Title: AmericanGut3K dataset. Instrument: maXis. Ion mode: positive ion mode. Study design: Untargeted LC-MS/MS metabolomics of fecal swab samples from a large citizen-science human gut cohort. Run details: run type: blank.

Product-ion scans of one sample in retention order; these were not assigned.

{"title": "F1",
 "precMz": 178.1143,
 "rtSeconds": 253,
 "ions": [[91.054,1000],[166.087,581],[172.945,488]]}

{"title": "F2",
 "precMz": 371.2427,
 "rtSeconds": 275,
 "ions": [[105.027,75],[119.011,85],[125.096,64],[133.971,59],[168.983,88],[181.041,75],[184.000,72],[196.923,88],[225.923,62],[228.102,70],[240.103,85],[249.932,62],[271.877,77],[312.294,85],[331.951,64],[335.221,52],[338.005,72],[345.271,52],[349.011,85],[354.221,62],[360.013,70],[371.239,1000]]}

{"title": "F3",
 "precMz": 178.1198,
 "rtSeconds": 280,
 "ions": [[119.045,139],[136.929,75],[149.025,147],[150.022,78],[157.063,147],[165.977,66],[178.122,1000]]}

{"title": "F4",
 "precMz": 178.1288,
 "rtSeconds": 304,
 "ions": [[119.049,1000],[130.999,207],[132.082,233],[154.919,198],[156.993,215],[159.971,224]]}

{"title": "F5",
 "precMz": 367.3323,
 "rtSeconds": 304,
 "ions": [[87.045,68],[135.118,71],[159.967,117],[171.136,86],[183.187,102],[285.959,95],[323.225,80],[335.028,92],[347.245,123],[348.288,58],[349.319,172],[350.333,74],[351.112,86],[367.335,1000]]}

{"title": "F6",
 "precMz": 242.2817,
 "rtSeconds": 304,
 "ions": [[178.982,101],[220.880,37],[242.284,1000]]}

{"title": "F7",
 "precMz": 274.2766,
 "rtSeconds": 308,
 "ions": [[85.100,64],[106.085,57],[130.073,60],[204.094,53],[234.958,74],[250.955,45],[256.266,130],[274.274,1000]]}

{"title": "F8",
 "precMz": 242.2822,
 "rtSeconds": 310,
 "ions": [[80.947,46],[109.100,141],[139.157,73],[165.165,37],[190.963,73],[205.193,57],[213.044,48],[214.980,75],[230.276,64],[242.286,1000]]}

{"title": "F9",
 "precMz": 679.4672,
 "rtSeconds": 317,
 "ions": [[134.105,56],[155.015,64],[283.077,62],[285.028,70],[299.899,50],[332.902,56],[360.128,44],[397.222,44],[494.286,70],[551.985,46],[576.999,46],[612.328,87],[622.027,74],[624.050,40],[629.562,40],[634.979,58],[642.925,56],[655.893,56],[658.950,62],[676.072,44],[677.200,60],[679.460,1000]]}

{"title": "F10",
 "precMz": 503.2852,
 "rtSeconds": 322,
 "ions": [[107.086,88],[147.113,76],[162.871,47],[199.022,76],[206.131,74],[308.854,62],[313.276,141],[314.960,59],[383.182,50],[399.224,62],[438.160,79],[440.375,62],[479.040,79],[501.146,59],[501.267,56],[501.675,47],[503.281,1000]]}

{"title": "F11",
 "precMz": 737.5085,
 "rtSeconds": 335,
 "ions": [[117.090,62],[206.119,76],[269.073,66],[277.014,81],[344.998,48],[359.260,56],[360.878,62],[391.014,62],[415.143,50],[473.084,48],[515.211,76],[567.372,52],[605.016,64],[632.989,85],[683.781,48],[683.954,58],[716.318,58],[717.529,107],[733.533,54],[734.441,48],[734.546,64],[737.502,1000]]}

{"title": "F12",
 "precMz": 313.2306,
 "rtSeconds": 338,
 "ions": [[109.102,115],[113.096,37],[125.129,63],[168.067,39],[185.112,37],[205.064,74],[248.895,44],[253.186,50],[269.236,39],[271.875,43],[271.934,69],[272.194,44],[272.882,54],[273.920,52],[277.252,35],[289.930,43],[295.226,78],[313.234,1000]]}

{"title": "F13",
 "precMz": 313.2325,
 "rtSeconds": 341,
 "ions": [[107.086,56],[113.965,62],[123.084,71],[167.024,47],[181.017,45],[225.192,56],[232.223,77],[251.186,58],[268.093,66],[288.924,45],[295.230,51],[311.324,45],[313.234,1000]]}

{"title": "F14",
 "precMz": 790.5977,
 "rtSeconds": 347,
 "ions": [[175.130,380],[176.140,465],[284.134,479],[291.224,338],[295.169,282],[303.142,465],[328.970,563],[330.980,408],[371.228,620],[410.301,253],[428.160,310],[578.279,282],[630.998,253],[633.419,465],[683.023,493],[707.003,324],[728.954,394],[729.916,324],[780.950,282],[788.446,268],[788.546,282],[790.600,1000]]}

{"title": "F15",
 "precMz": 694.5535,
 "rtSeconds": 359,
 "ions": [[95.929,56],[157.033,70],[162.079,95],[179.179,100],[246.222,59],[252.237,72],[307.029,61],[308.298,120],[326.308,72],[333.044,97],[340.323,56],[421.005,84],[506.163,64],[534.540,125],[549.124,89],[552.136,64],[552.534,1000],[553.540,457],[554.540,150],[629.961,95],[692.594,67],[694.553,67]]}

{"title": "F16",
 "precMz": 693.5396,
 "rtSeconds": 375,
 "ions": [[120.079,97],[123.118,78],[131.083,78],[174.124,100],[251.183,93],[264.271,115],[269.272,112],[290.926,78],[291.196,84],[301.028,115],[303.924,75],[326.307,65],[349.830,65],[516.516,100],[534.530,75],[535.536,69],[536.529,69],[552.537,1000],[553.535,530],[554.544,93],[594.529,90],[657.395,75]]}

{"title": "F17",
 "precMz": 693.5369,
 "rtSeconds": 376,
 "ions": [[164.928,92],[167.107,62],[266.295,62],[288.866,92],[298.313,57],[299.257,70],[305.196,62],[320.281,60],[326.306,95],[340.314,122],[372.164,54],[450.502,68],[504.176,89],[534.547,108],[552.530,1000],[552.618,157],[553.529,314],[554.546,60],[566.044,65],[650.514,57],[652.048,73],[693.543,117]]}

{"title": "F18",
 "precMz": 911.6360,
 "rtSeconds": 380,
 "ions": [[117.095,145],[194.930,48],[195.101,50],[285.151,95],[302.873,55],[308.218,58],[311.867,45],[412.247,70],[536.825,125],[538.911,45],[646.421,45],[679.932,68],[735.448,63],[737.513,48],[757.404,50],[774.962,63],[802.394,63],[858.439,48],[879.023,48],[907.677,50],[909.067,48],[911.628,1000]]}

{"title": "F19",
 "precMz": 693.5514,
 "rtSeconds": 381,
 "ions": [[115.077,63],[216.062,59],[224.221,56],[227.922,37],[266.284,43],[283.276,50],[308.293,106],[327.093,50],[327.300,39],[335.299,39],[479.100,54],[552.536,1000],[553.404,41],[553.535,401],[554.543,165],[556.254,39],[623.838,46],[631.860,41],[639.388,52],[675.068,46],[691.882,43],[693.549,267]]}

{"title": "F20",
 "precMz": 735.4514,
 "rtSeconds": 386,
 "ions": [[165.092,55],[177.052,80],[182.903,72],[256.834,77],[274.194,80],[308.294,66],[313.275,58],[358.050,58],[381.005,64],[385.140,91],[552.536,77],[611.001,69],[644.005,61],[668.315,66],[689.450,171],[715.030,61],[716.201,64],[725.297,88],[732.495,83],[733.469,97],[733.563,102],[735.452,1000]]}

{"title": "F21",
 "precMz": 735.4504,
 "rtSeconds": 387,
 "ions": [[87.046,122],[124.939,59],[127.152,100],[131.072,63],[220.280,76],[238.893,66],[346.860,76],[371.251,61],[376.296,61],[432.949,85],[436.254,63],[443.772,95],[552.548,68],[566.549,81],[587.407,68],[612.838,81],[620.956,63],[647.425,61],[689.444,129],[690.480,78],[733.538,61],[735.451,1000]]}

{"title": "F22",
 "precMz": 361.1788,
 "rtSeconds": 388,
 "ions": [[83.023,62],[115.960,87],[201.051,81],[305.250,79],[319.199,76],[321.107,87],[341.248,112],[359.204,84],[361.179,1000]]}

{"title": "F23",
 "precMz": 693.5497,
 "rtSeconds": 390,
 "ions": [[103.038,97],[109.104,90],[178.008,100],[240.268,72],[286.277,90],[298.315,93],[308.295,69],[326.303,87],[341.317,69],[345.249,78],[389.305,69],[439.200,84],[509.522,75],[523.478,72],[534.538,271],[552.541,1000],[553.544,617],[554.538,97],[650.516,93],[668.315,81],[690.564,118],[693.557,536]]}

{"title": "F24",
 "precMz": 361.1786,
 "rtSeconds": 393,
 "ions": [[97.097,34],[177.163,36],[247.132,48],[271.158,63],[282.842,42],[284.989,42],[342.259,46],[348.024,46],[356.749,40],[359.220,55],[359.256,65],[361.176,1000]]}

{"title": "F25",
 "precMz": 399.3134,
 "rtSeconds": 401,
 "ions": [[156.988,451],[263.114,627],[268.974,451],[273.926,490],[331.964,784],[354.947,490],[396.963,1000],[397.117,353],[397.323,353]]}

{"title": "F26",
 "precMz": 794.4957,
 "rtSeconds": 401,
 "ions": [[159.079,196],[188.099,149],[232.129,324],[313.080,162],[363.251,142],[400.954,142],[459.245,176],[481.030,196],[497.159,182],[536.685,135],[623.494,149],[674.904,243],[690.461,236],[735.529,210],[747.491,365],[748.483,257],[750.029,162],[753.052,135],[776.888,155],[790.544,155],[791.540,270],[794.493,1000]]}

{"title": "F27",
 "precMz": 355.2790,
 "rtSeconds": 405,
 "ions": [[77.005,201],[95.015,36],[113.136,70],[118.068,43],[123.079,48],[131.087,78],[173.132,41],[221.018,44],[230.141,36],[249.187,36],[253.287,43],[272.190,41],[293.167,38],[313.301,104],[331.300,334],[332.281,44],[335.293,36],[349.277,38],[350.334,44],[353.191,75],[353.286,36],[355.284,1000]]}

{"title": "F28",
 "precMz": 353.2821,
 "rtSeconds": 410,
 "ions": [[81.072,607],[98.989,554],[107.050,447],[123.116,322],[127.036,339],[141.083,482],[147.082,1000],[171.111,357],[231.221,339],[245.218,411],[331.302,518],[332.317,696],[333.323,393],[334.274,375],[349.304,464]]}

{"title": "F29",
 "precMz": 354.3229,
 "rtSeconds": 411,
 "ions": [[85.100,194],[95.011,202],[101.041,298],[136.083,194],[147.083,387],[161.134,153],[182.995,210],[209.124,290],[211.150,153],[215.137,226],[226.944,169],[275.139,185],[291.156,210],[311.276,161],[313.295,258],[331.299,1000],[338.250,185],[350.325,169],[354.320,798]]}

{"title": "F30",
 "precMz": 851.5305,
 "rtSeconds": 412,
 "ions": [[87.045,120],[171.119,86],[234.179,65],[262.193,79],[278.934,74],[297.236,62],[299.218,79],[299.253,65],[300.259,166],[464.762,60],[577.543,58],[653.068,58],[689.426,60],[747.492,79],[765.886,96],[805.535,185],[847.568,120],[847.611,158],[848.658,77],[849.570,106],[849.694,58],[851.533,1000]]}

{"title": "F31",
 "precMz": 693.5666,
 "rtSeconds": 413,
 "ions": [[142.025,58],[157.137,49],[221.133,56],[298.309,49],[299.262,60],[308.298,153],[312.300,65],[322.308,134],[326.340,79],[341.330,56],[510.154,51],[515.168,56],[534.529,116],[552.474,107],[552.534,1000],[553.541,266],[554.546,299],[590.906,51],[613.578,49],[641.559,51],[650.426,49],[690.444,74]]}

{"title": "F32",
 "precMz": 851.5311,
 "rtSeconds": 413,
 "ions": [[140.073,30],[244.906,34],[299.251,69],[311.287,28],[339.099,29],[355.077,27],[438.970,29],[522.184,29],[549.549,33],[573.358,28],[575.511,36],[605.348,30],[737.046,28],[803.470,30],[805.511,68],[808.002,30],[844.546,47],[847.577,59],[848.128,44],[848.579,77],[849.571,38],[851.533,1000]]}

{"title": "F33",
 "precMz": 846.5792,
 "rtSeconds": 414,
 "ions": [[87.045,244],[142.949,89],[161.134,118],[197.131,136],[208.892,114],[226.114,85],[229.014,111],[253.242,107],[261.159,103],[262.065,85],[285.245,100],[299.257,166],[615.502,89],[729.033,89],[739.160,148],[750.502,89],[759.976,85],[771.164,89],[805.541,136],[843.030,85],[844.650,111],[846.583,1000]]}

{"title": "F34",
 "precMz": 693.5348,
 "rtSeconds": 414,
 "ions": [[110.095,78],[133.100,145],[143.039,78],[149.096,101],[184.108,78],[269.243,81],[284.289,154],[324.316,87],[326.301,162],[343.271,78],[421.243,95],[534.525,355],[552.537,1000],[553.539,514],[554.508,95],[554.548,75],[580.519,78],[581.926,84],[599.402,73],[640.921,89],[667.947,84],[690.563,212]]}

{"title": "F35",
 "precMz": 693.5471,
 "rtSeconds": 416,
 "ions": [[156.944,57],[158.965,72],[261.186,53],[266.304,68],[280.293,51],[308.274,72],[308.297,93],[309.301,55],[335.230,64],[359.162,49],[365.287,53],[376.882,66],[397.249,51],[436.289,55],[492.530,59],[534.512,138],[535.523,78],[552.535,1000],[553.540,318],[677.198,51],[691.304,53],[691.452,95]]}

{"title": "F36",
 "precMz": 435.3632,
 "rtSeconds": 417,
 "ions": [[98.984,1000],[116.996,146],[128.949,51],[177.131,90],[211.093,56],[242.138,56],[253.132,66],[267.167,64],[304.891,45],[325.094,74],[373.166,80],[377.293,43],[416.319,48],[433.298,72]]}

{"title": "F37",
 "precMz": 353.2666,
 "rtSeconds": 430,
 "ions": [[75.028,66],[77.009,106],[83.084,69],[93.041,71],[128.110,83],[131.085,289],[146.109,77],[147.085,94],[148.091,80],[149.101,231],[151.095,71],[163.114,89],[182.045,66],[195.122,71],[212.203,86],[230.148,137],[282.752,83],[313.294,197],[331.302,640],[332.308,146],[349.314,143],[353.269,1000]]}

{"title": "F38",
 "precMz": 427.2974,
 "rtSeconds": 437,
 "ions": [[142.120,743],[162.096,686],[180.061,543],[213.143,600],[226.066,657],[244.074,600],[269.226,629],[302.829,571],[358.838,743],[367.265,514],[385.150,686],[407.340,800],[425.354,1000]]}

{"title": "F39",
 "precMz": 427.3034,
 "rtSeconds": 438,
 "ions": [[127.108,59],[247.163,40],[284.815,49],[288.021,49],[320.020,42],[386.233,42],[425.337,38],[427.300,1000]]}

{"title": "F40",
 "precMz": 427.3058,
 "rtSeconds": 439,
 "ions": [[183.209,33],[219.043,72],[425.277,40],[427.306,1000]]}

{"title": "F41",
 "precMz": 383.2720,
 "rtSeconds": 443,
 "ions": [[95.085,63],[124.073,41],[185.083,82],[227.127,50],[242.951,59],[341.317,39],[367.279,102],[367.336,63],[381.334,186],[383.277,1000]]}

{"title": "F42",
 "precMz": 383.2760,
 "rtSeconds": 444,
 "ions": [[137.023,69],[139.147,67],[143.016,52],[221.229,39],[236.795,64],[323.249,76],[338.333,57],[363.336,59],[381.247,69],[381.327,111],[383.272,1000]]}

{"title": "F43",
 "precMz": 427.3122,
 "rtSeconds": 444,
 "ions": [[99.871,977],[170.997,545],[205.149,1000],[261.224,613],[302.816,477],[339.305,386],[384.744,545]]}

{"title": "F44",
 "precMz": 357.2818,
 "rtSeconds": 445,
 "ions": [[111.122,66],[125.133,64],[134.095,60],[149.103,58],[162.133,60],[177.128,60],[206.163,75],[208.145,75],[215.184,86],[217.197,54],[229.194,75],[247.167,83],[311.315,62],[314.296,77],[331.913,51],[332.305,94],[333.307,58],[339.269,62],[339.356,66],[355.245,73],[355.322,107],[357.278,1000]]}

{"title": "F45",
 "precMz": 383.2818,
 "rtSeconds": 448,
 "ions": [[83.048,604],[109.099,563],[114.099,458],[171.048,458],[261.096,396],[289.189,438],[322.776,479],[327.856,542],[355.759,583],[359.327,396],[363.723,563],[381.253,1000],[381.318,563]]}

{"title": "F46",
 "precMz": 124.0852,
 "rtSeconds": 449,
 "ions": [[123.091,104],[123.797,46],[124.036,63],[124.087,1000],[124.449,41]]}

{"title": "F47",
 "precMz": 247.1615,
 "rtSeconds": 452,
 "ions": [[107.964,65],[124.087,1000],[125.092,153],[126.923,43],[149.089,78],[159.110,90],[175.039,43],[189.118,43],[203.142,88]]}

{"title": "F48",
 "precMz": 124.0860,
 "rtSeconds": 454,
 "ions": [[83.062,78],[124.088,1000]]}

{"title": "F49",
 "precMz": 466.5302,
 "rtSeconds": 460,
 "ions": [[127.025,59],[189.160,54],[266.202,88],[279.799,68],[316.162,65],[323.272,85],[341.287,76],[345.801,65],[347.164,59],[466.535,1000]]}

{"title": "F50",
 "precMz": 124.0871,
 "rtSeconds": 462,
 "ions": [[83.060,115],[124.087,1000]]}

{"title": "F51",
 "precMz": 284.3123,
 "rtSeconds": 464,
 "ions": [[88.075,1000],[97.064,219],[113.134,383],[150.136,219],[151.153,342],[181.162,342],[213.887,329],[241.860,452],[242.293,438],[249.185,233],[257.227,452],[261.882,315]]}

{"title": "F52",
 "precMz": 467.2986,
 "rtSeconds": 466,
 "ions": [[98.986,572],[99.117,929],[123.114,822],[126.025,750],[180.029,572],[237.090,679],[294.240,858],[316.181,786],[323.274,750],[354.799,1000],[423.047,714],[464.431,572],[467.304,858]]}

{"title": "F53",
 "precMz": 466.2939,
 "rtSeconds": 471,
 "ions": [[89.059,275],[98.987,1000],[163.149,333],[212.233,391],[221.133,377],[223.058,319],[233.972,478],[267.152,478],[283.172,464],[286.821,261],[295.816,261],[296.793,246],[333.290,406],[341.207,290],[360.010,290],[383.738,290],[407.245,377],[423.352,275],[426.396,507],[449.355,464],[463.861,246],[466.296,884]]}

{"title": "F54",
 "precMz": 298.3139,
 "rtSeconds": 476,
 "ions": [[85.099,58],[87.044,61],[94.072,98],[102.092,79],[139.075,67],[145.101,70],[162.912,64],[211.207,61],[258.284,52],[276.263,85],[298.310,1000]]}

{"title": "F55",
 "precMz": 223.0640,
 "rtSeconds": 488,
 "ions": [[81.066,181],[102.946,80],[119.050,80],[138.127,89],[149.060,124],[155.978,460],[164.969,146],[177.960,252],[181.945,84],[191.987,164],[200.970,155],[207.035,376],[208.039,75],[209.008,270],[214.983,84],[223.066,1000]]}

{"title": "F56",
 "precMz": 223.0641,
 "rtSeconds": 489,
 "ions": [[135.116,142],[155.974,178],[156.984,98],[163.073,76],[164.042,138],[182.965,107],[191.003,333],[196.007,111],[200.973,280],[201.971,138],[207.033,138],[208.898,80],[209.006,338],[209.029,93],[210.975,111],[211.011,84],[223.062,1000]]}

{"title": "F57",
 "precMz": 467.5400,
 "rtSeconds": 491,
 "ions": [[97.101,67],[109.100,53],[143.084,45],[150.134,64],[161.095,48],[177.170,78],[205.164,53],[222.075,84],[222.123,48],[227.202,62],[230.247,50],[235.970,56],[242.250,53],[276.123,64],[278.949,92],[303.055,62],[330.172,62],[344.282,62],[374.108,45],[465.081,59],[465.315,106],[467.544,1000]]}

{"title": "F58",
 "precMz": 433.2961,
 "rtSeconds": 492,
 "ions": [[98.983,1000],[99.109,33],[116.994,171],[267.167,126],[360.038,31],[431.350,52],[433.301,63]]}

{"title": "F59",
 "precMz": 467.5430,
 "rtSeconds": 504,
 "ions": [[126.024,167],[131.091,140],[177.118,127],[188.102,88],[207.757,92],[212.226,114],[218.169,132],[225.056,140],[227.044,118],[233.190,79],[242.280,180],[300.063,127],[302.152,105],[341.243,92],[347.215,114],[356.061,101],[370.204,101],[424.443,101],[442.274,101],[447.324,75],[465.236,92],[467.542,1000]]}

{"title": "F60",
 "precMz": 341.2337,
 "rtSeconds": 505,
 "ions": [[83.083,64],[87.064,64],[95.085,78],[97.097,157],[114.090,154],[137.133,102],[149.131,134],[157.143,78],[181.156,49],[184.172,93],[195.176,64],[199.189,61],[208.218,58],[238.223,102],[279.115,47],[296.193,78],[298.301,73],[307.180,76],[308.900,49],[325.100,49],[339.342,1000]]}

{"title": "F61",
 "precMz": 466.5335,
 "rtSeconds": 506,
 "ions": [[116.994,30],[149.130,67],[153.101,30],[181.981,45],[196.958,36],[199.152,37],[203.122,24],[208.061,28],[215.173,38],[221.145,24],[223.065,63],[228.183,26],[264.126,25],[365.030,28],[366.162,26],[405.172,22],[410.159,24],[444.922,26],[464.255,28],[466.538,1000]]}

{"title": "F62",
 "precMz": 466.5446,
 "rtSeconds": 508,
 "ions": [[83.086,315],[89.058,326],[95.087,228],[98.985,1000],[109.929,239],[113.131,250],[121.100,228],[164.156,533],[177.126,402],[189.127,185],[206.161,293],[223.056,174],[299.059,239],[398.321,250],[402.765,272],[433.328,185],[463.430,272],[464.288,500]]}

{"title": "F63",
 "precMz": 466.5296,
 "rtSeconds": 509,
 "ions": [[85.101,58],[95.080,38],[98.984,49],[116.993,28],[123.123,34],[177.163,34],[193.099,29],[205.204,25],[223.211,23],[227.067,21],[257.228,25],[298.076,20],[300.061,46],[318.167,25],[333.137,27],[341.286,39],[422.363,30],[437.190,34],[451.359,21],[464.196,21],[466.535,1000]]}
